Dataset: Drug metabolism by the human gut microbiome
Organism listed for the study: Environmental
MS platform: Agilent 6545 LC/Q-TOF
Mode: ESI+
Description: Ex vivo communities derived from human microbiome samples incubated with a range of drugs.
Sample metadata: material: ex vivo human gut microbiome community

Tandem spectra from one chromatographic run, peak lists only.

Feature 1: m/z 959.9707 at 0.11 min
top [60-100%]: 731.9353,822.3117,865.0319
high [25-60%]: 636.4551,646.3460,800.4938,804.5128,910.8280,946.9384
mid [5-25%]: 228.0056,281.0621,301.7271,364.1606,524.5404,829.3611,906.8171,929.1448,945.7988

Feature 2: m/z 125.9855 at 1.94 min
top [60-100%]: 100.9588
mid [5-25%]: 123.8341
low [0-5%]: 101.0008

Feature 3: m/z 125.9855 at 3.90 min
top [60-100%]: 103.0557
high [25-60%]: 122.9606
low [0-5%]: 103.0770,111.9277,124.1684

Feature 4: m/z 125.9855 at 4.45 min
top [60-100%]: 112.0971,112.1035
high [25-60%]: 120.9575,124.4212
mid [5-25%]: 114.5135,122.7574,124.3044

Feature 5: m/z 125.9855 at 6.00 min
top [60-100%]: 110.0667,115.9129
high [25-60%]: 100.9580
mid [5-25%]: 100.9709
low [0-5%]: 115.9477

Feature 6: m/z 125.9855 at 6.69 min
top [60-100%]: 110.9997,112.1026
mid [5-25%]: 102.9699,112.1107,112.1169
low [0-5%]: 111.0214

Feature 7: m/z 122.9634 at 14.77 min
top [60-100%]: 109.9427
mid [5-25%]: 100.9407,107.0595,112.9493,122.9654
low [0-5%]: 100.9515,100.9611,110.9441,112.9555

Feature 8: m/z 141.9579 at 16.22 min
top [60-100%]: 100.9327,104.0096
mid [5-25%]: 102.0135,103.9546
low [0-5%]: 100.9551,101.9349,101.9454,103.0104,103.9866,105.0135,124.9463,141.9585
